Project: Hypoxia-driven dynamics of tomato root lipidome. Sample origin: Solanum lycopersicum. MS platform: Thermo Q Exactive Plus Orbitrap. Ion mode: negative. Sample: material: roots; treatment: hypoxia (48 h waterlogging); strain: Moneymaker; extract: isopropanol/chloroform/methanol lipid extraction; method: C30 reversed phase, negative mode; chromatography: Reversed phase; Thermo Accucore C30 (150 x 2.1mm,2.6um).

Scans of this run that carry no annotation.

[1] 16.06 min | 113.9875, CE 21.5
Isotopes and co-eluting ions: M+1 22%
strong (>30%): 68.994 69.998
medium (5-30%): 97.930 113.988

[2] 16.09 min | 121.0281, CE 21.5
strong (>30%): 121.028
medium (5-30%): 70.620 70.624
weak (<5%): 55.488 102.684 111.282 112.350

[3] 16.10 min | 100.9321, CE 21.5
strong (>30%): 99.924 100.925 100.932
weak (<5%): 100.964

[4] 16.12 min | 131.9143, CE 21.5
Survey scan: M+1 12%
strong (>30%): 115.919
medium (5-30%): 99.924 100.932
weak (<5%): 122.983

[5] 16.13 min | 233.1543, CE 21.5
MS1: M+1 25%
strong (>30%): 233.154
weak (<5%): 70.993 70.997 83.048 106.131 132.953 188.941 201.940

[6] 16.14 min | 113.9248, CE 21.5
strong (>30%): 68.994 69.998 113.925
medium (5-30%): 97.930
weak (<5%): 57.033 59.049

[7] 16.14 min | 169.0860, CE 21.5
strong (>30%): 125.096 169.087
medium (5-30%): 53.937 56.410 64.253 71.173 71.177 94.730 96.791 116.299

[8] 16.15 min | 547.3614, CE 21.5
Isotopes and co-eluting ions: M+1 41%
strong (>30%): 112.984
medium (5-30%): 68.994 70.603 70.607
weak (<5%): 51.667 84.687 92.241 127.686

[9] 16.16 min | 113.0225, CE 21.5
strong (>30%): 68.994

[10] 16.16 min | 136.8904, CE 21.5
strong (>30%): 136.890
medium (5-30%): 93.033
weak (<5%): 93.044

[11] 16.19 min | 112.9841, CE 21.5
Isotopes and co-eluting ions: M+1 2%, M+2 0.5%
strong (>30%): 68.994
medium (5-30%): 112.984

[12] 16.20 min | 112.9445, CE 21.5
strong (>30%): 68.994

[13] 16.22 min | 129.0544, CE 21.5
strong (>30%): 71.173 71.177 85.028 129.054
medium (5-30%): 51.804 76.194 94.412

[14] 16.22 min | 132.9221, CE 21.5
strong (>30%): 115.919
medium (5-30%): 100.932 116.919 132.922

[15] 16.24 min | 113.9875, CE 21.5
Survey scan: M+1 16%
strong (>30%): 68.994 69.998
medium (5-30%): 97.930 113.988
weak (<5%): 59.048 76.046

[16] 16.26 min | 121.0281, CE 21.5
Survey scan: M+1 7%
strong (>30%): 121.028
weak (<5%): 62.059 65.037

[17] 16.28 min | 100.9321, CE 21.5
strong (>30%): 99.924 100.924 100.932
medium (5-30%): 100.944
weak (<5%): 100.902 100.966

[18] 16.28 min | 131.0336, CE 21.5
strong (>30%): 87.044 99.924 113.925
medium (5-30%): 85.064 97.969 99.917 108.120 114.997 123.068 131.033

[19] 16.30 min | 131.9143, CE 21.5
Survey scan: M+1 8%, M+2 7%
strong (>30%): 115.919
medium (5-30%): 99.924 100.932
weak (<5%): 104.904

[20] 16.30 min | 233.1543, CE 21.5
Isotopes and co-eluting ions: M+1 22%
strong (>30%): 233.154
medium (5-30%): 70.994
weak (<5%): 133.968 135.069 188.941 200.940

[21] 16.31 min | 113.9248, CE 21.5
strong (>30%): 68.994 69.998 113.925
medium (5-30%): 97.930
weak (<5%): 59.049

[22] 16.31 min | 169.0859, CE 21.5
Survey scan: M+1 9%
strong (>30%): 125.096
medium (5-30%): 71.049 123.079 169.086
weak (<5%): 53.926 113.927

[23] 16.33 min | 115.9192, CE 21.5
strong (>30%): 115.919
medium (5-30%): 99.924

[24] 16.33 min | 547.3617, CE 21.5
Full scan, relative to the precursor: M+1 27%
strong (>30%): 112.984
medium (5-30%): 68.994
weak (<5%): 79.093 139.073

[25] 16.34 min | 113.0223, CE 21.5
strong (>30%): 68.994

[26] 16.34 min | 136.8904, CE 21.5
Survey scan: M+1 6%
strong (>30%): 70.054 136.890
medium (5-30%): 93.033 93.044
weak (<5%): 108.143

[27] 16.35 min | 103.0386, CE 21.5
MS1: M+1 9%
strong (>30%): 57.033 103.039
medium (5-30%): 59.049 100.925

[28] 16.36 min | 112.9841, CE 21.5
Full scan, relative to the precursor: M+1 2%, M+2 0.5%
strong (>30%): 68.994
medium (5-30%): 112.984

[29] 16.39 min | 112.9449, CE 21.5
strong (>30%): 68.994

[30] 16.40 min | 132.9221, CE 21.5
strong (>30%): 115.919
medium (5-30%): 100.932 132.922
weak (<5%): 116.920

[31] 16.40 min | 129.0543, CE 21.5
strong (>30%): 53.665 57.871 76.117 83.473 97.263 97.269 129.054

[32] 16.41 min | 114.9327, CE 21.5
strong (>30%): 68.994 99.924 114.933
medium (5-30%): 97.930

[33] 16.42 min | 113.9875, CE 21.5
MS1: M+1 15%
strong (>30%): 68.994 69.998
medium (5-30%): 97.930 113.988

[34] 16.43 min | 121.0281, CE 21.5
strong (>30%): 121.028
medium (5-30%): 97.265
weak (<5%): 68.543 94.028 97.271 109.534 111.800 114.640

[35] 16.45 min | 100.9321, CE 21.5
strong (>30%): 99.924 100.925 100.932
weak (<5%): 100.902 100.966 101.023

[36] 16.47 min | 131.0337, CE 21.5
strong (>30%): 87.044 99.924 113.925
medium (5-30%): 69.972 77.938 109.093 131.034

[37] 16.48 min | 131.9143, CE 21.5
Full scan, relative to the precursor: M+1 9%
strong (>30%): 115.919
medium (5-30%): 70.994 99.924
weak (<5%): 100.932

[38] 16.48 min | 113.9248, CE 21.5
strong (>30%): 68.994 69.998 113.925
medium (5-30%): 97.930

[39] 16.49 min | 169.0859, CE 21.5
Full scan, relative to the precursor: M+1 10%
strong (>30%): 125.096 169.085
medium (5-30%): 59.942 71.049 115.861 164.854

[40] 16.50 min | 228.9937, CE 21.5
strong (>30%): 70.962 112.984 182.987 196.915
medium (5-30%): 143.872 199.851

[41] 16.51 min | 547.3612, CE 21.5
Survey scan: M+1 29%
strong (>30%): 112.984
medium (5-30%): 68.994
weak (<5%): 102.916 114.956 136.117 496.656

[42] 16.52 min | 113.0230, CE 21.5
strong (>30%): 68.994

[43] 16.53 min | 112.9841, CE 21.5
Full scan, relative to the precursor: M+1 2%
strong (>30%): 68.994
medium (5-30%): 112.984

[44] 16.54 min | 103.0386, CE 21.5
strong (>30%): 57.033 59.049 103.039
medium (5-30%): 100.925

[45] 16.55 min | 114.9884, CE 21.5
strong (>30%): 68.994 99.924
medium (5-30%): 97.930
weak (<5%): 114.989

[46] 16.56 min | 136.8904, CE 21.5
strong (>30%): 136.891
medium (5-30%): 93.033 93.044
weak (<5%): 91.049 98.004

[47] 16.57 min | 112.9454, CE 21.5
strong (>30%): 68.994

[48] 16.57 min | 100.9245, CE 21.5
strong (>30%): 99.924 100.924 100.932
weak (<5%): 101.023

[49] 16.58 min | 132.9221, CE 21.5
strong (>30%): 115.919
medium (5-30%): 100.932 132.922
weak (<5%): 116.919

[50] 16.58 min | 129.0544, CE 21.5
strong (>30%): 61.631 85.028 97.263 97.268 99.924

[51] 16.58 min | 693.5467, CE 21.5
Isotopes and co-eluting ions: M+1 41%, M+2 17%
strong (>30%): 693.547
medium (5-30%): 77.062
weak (<5%): 162.197 235.151 488.934 513.005

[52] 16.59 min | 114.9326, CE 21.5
strong (>30%): 68.994 99.924 114.933
medium (5-30%): 97.930
weak (<5%): 69.998 74.879

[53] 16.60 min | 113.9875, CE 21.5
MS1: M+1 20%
strong (>30%): 68.994 69.998
medium (5-30%): 59.049 97.930 113.987
weak (<5%): 71.069 101.051 108.093

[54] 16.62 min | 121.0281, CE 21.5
strong (>30%): 121.028
medium (5-30%): 97.263 97.269
weak (<5%): 54.117 64.054 68.232 84.677 102.259 106.819

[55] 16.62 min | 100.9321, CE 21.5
strong (>30%): 100.932
weak (<5%): 75.941

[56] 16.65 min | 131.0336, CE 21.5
strong (>30%): 87.044 99.924 113.925
medium (5-30%): 93.056 131.034

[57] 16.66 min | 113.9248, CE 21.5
strong (>30%): 68.994 69.998 113.925
medium (5-30%): 70.995 97.930
weak (<5%): 59.048

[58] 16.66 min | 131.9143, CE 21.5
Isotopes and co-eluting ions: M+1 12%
strong (>30%): 115.919
medium (5-30%): 99.924 100.932

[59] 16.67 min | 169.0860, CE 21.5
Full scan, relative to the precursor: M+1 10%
strong (>30%): 125.096 169.085
medium (5-30%): 51.064 71.049 97.064

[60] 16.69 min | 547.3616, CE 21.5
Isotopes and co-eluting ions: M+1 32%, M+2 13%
strong (>30%): 112.984
medium (5-30%): 68.994 71.175 71.179
weak (<5%): 54.773 56.886 167.284 398.323

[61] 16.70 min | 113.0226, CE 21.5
strong (>30%): 68.994

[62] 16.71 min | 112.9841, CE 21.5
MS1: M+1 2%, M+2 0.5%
strong (>30%): 68.994
medium (5-30%): 112.984

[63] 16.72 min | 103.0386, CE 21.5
strong (>30%): 57.033 103.038
medium (5-30%): 94.967 100.924

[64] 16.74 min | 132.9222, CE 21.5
strong (>30%): 115.919
medium (5-30%): 100.932 132.922
weak (<5%): 116.919

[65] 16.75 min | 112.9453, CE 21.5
strong (>30%): 68.994

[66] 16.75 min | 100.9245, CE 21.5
strong (>30%): 100.924
weak (<5%): 57.033

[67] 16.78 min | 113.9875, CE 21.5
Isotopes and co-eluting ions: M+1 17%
strong (>30%): 68.994 69.998
medium (5-30%): 113.988
weak (<5%): 59.049 97.930

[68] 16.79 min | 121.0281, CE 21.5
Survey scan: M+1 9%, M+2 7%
strong (>30%): 121.028
weak (<5%): 70.071 94.015

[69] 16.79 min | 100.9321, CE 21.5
strong (>30%): 99.924 100.924 100.932
weak (<5%): 100.966

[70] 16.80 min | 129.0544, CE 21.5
strong (>30%): 71.175 85.028 129.055
medium (5-30%): 50.658 52.187 75.912 118.185

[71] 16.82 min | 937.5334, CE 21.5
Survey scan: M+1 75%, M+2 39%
strong (>30%): 937.533
medium (5-30%): 69.987 541.209 891.529
weak (<5%): 69.991 477.659 662.332 753.456

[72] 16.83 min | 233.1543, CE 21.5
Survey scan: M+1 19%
strong (>30%): 233.154
medium (5-30%): 70.891
weak (<5%): 69.964 83.048 159.999

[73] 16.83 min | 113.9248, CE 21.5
strong (>30%): 68.994 69.998 113.925
medium (5-30%): 97.930
weak (<5%): 52.906

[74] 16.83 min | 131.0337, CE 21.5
strong (>30%): 87.044 113.925 131.034
medium (5-30%): 83.990 85.064 99.924 125.091

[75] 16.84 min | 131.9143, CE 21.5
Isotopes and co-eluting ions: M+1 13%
strong (>30%): 115.919
medium (5-30%): 70.994 99.924 100.932
weak (<5%): 86.112

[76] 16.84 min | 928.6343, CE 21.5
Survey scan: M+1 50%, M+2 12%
strong (>30%): 112.984
medium (5-30%): 68.994 71.175
weak (<5%): 71.179

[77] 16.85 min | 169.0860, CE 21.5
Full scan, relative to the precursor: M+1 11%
strong (>30%): 125.096 169.086
medium (5-30%): 62.942 71.049

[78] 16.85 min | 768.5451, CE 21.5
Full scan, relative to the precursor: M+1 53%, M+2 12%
strong (>30%): 115.919 158.974
medium (5-30%): 100.932 277.217 768.553
weak (<5%): 147.995 220.068 285.282 319.996

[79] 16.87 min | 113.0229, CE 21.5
strong (>30%): 68.994

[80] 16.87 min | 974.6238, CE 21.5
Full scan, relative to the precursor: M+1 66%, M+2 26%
strong (>30%): 115.919 158.974
medium (5-30%): 100.932
weak (<5%): 99.924

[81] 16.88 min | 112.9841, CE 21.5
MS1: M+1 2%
strong (>30%): 68.994
medium (5-30%): 112.984

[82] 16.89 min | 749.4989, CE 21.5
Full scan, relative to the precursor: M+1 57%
strong (>30%): 112.984
medium (5-30%): 68.994
weak (<5%): 130.834 158.892 219.993 512.359 700.777 721.545

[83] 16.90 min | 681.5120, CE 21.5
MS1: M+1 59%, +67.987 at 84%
strong (>30%): 104.050 279.232 620.116 622.862 638.302

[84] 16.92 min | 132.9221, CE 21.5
strong (>30%): 115.919
medium (5-30%): 100.932 132.922
weak (<5%): 116.919

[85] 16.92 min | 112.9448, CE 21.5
strong (>30%): 68.994

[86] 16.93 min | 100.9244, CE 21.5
strong (>30%): 100.925
weak (<5%): 91.076

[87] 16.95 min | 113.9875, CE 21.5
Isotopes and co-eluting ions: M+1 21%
strong (>30%): 68.994 69.998
medium (5-30%): 97.930 113.988

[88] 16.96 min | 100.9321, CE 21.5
strong (>30%): 100.932
weak (<5%): 57.913

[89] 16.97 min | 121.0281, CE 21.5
strong (>30%): 121.028
weak (<5%): 59.970 73.104

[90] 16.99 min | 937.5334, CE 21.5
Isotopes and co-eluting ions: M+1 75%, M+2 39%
strong (>30%): 937.533
medium (5-30%): 541.209 891.528
weak (<5%): 69.987 483.206 526.187 540.200 595.216 612.226 613.234

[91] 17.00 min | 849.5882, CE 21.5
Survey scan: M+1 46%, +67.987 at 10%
strong (>30%): 71.176
medium (5-30%): 66.381 125.150 146.600 155.818 324.886

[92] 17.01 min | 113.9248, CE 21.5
strong (>30%): 68.994 69.998 113.925
medium (5-30%): 97.930
weak (<5%): 59.049

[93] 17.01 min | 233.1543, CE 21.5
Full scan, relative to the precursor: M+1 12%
strong (>30%): 233.154
weak (<5%): 63.091 83.048 201.941 218.141

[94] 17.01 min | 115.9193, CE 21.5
strong (>30%): 115.919
medium (5-30%): 99.924

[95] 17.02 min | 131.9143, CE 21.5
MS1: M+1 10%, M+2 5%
strong (>30%): 115.919
medium (5-30%): 70.994 99.924 100.932

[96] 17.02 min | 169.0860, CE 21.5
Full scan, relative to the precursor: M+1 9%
strong (>30%): 70.182 125.096
medium (5-30%): 52.881 67.828 113.946 154.373 169.086

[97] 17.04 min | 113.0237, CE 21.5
strong (>30%): 68.994

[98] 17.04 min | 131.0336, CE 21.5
strong (>30%): 87.044 99.924 113.925
medium (5-30%): 107.992

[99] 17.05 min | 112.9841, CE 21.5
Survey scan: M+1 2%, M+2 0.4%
strong (>30%): 68.994
medium (5-30%): 112.984

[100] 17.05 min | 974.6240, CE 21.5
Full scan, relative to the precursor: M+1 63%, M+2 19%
strong (>30%): 115.919 158.974
medium (5-30%): 100.932

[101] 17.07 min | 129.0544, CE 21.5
strong (>30%): 57.931 85.028 99.925 113.872 129.054

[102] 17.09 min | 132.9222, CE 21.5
strong (>30%): 115.919
medium (5-30%): 132.922
weak (<5%): 100.932 116.919

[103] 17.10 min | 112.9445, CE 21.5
strong (>30%): 68.994

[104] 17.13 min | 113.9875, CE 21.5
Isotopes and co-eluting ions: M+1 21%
strong (>30%): 68.994 69.998
medium (5-30%): 97.930 113.988
weak (<5%): 59.049 90.979

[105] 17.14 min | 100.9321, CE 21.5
strong (>30%): 100.932
weak (<5%): 58.224 71.178 71.549 97.264 97.269

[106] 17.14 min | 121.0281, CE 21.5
strong (>30%): 121.028
medium (5-30%): 70.961 70.965
weak (<5%): 56.475 85.696

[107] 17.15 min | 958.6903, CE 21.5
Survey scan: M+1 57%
strong (>30%): 279.233 740.523
medium (5-30%): 71.029 281.248
weak (<5%): 71.025 478.291 615.487

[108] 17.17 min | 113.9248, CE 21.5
strong (>30%): 68.994 69.998 113.925
medium (5-30%): 70.887 97.930
weak (<5%): 59.049

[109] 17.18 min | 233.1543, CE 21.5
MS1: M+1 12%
strong (>30%): 233.154
weak (<5%): 55.076 83.048 100.924 112.067 200.939

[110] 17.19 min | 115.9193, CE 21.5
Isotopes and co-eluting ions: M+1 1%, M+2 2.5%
strong (>30%): 115.919
medium (5-30%): 99.924

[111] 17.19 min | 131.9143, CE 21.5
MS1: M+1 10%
strong (>30%): 115.919
medium (5-30%): 99.924 100.932
weak (<5%): 103.859

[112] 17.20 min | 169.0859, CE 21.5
strong (>30%): 70.997 125.096 169.086
medium (5-30%): 71.049 125.059
weak (<5%): 61.995 82.010

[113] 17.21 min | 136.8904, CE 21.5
strong (>30%): 70.056 136.890
medium (5-30%): 93.033 93.044
weak (<5%): 60.022 69.948 104.902 130.946

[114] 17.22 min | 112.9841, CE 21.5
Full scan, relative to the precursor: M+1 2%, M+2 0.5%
strong (>30%): 68.994
medium (5-30%): 112.984

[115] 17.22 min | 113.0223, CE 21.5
strong (>30%): 68.994

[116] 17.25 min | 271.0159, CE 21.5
strong (>30%): 69.597 112.984
medium (5-30%): 51.740 61.395 69.592 88.741 92.211 97.266 164.294 268.368

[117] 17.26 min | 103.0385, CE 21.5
strong (>30%): 57.033 103.039
medium (5-30%): 59.049 99.924 100.924

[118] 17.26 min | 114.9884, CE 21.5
strong (>30%): 68.994 99.924
medium (5-30%): 71.025 71.029 97.930 114.988
weak (<5%): 66.889
